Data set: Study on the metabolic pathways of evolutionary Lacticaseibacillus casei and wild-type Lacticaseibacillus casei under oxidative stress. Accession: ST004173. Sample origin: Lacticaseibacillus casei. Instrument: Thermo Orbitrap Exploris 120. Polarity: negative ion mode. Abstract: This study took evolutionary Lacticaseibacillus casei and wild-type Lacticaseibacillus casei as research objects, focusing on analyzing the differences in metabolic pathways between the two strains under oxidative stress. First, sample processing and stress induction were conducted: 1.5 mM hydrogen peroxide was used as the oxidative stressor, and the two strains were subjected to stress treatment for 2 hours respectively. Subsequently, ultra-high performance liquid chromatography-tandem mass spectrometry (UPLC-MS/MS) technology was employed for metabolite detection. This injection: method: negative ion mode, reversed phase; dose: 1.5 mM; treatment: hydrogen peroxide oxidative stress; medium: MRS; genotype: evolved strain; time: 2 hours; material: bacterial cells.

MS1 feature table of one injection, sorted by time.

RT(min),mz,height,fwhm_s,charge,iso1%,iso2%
1.78,119.035,9.9e5,2,-,-,-
1.78,361.173,4.5e5,3,1,16,-
1.78,265.120,6.5e5,4,1,19,-
1.79,608.269,1.2e6,26,-,-,-
1.79,416.179,5.0e5,8,1,20,-
1.79,315.168,5.4e5,5,1,15,-
1.80,345.178,2.7e6,4,1,16,-
1.80,290.115,1.4e6,4,1,16,-
1.80,331.162,5.7e5,5,1,16,-
1.81,309.110,5.8e5,3,-,-,-
1.81,332.147,4.9e5,4,1,17,-
1.81,728.323,4.6e5,12,-,-,-
1.82,157.062,5.5e5,4,-,-,-
1.82,119.035,9.4e5,3,-,-,-
1.82,121.030,4.9e5,4,-,-,-
1.84,274.141,1.4e6,3,-,-,-
1.85,343.210,4.6e5,3,1,15,-
1.85,119.035,9.4e5,3,-,-,-
1.85,295.094,7.0e5,4,-,-,-
1.86,288.157,1.3e6,4,1,16,-
1.86,281.089,6.7e5,4,1,13,-
1.86,429.145,4.8e5,8,1,27,-
1.86,279.099,1.9e6,3,1,16,-
1.86,327.168,1.8e6,7,-,-,-
1.86,365.157,4.2e5,3,-,-,-
1.87,415.231,7.1e5,3,1,23,-
1.87,301.152,5.9e5,6,-,-,-
1.88,364.199,2.2e6,12,1,21,-
1.89,113.025,1.2e6,2,-,-,-
1.89,497.237,9.2e5,6,1,27,-
1.89,122.025,5.2e5,36,-,-,-
1.89,96.960,3.5e6,6,-,-,-
1.89,258.146,2.2e6,3,1,13,-
1.89,387.189,4.1e5,4,-,-,-
1.91,160.842,2.7e6,22,1,4,93
1.91,164.836,8.3e5,22,-,-,-
1.91,195.811,7.6e5,17,-,-,-
1.91,440.179,5.7e5,6,1,26,-
1.91,199.805,5.5e5,8,-,-,-
1.91,346.162,1.2e6,3,1,19,-
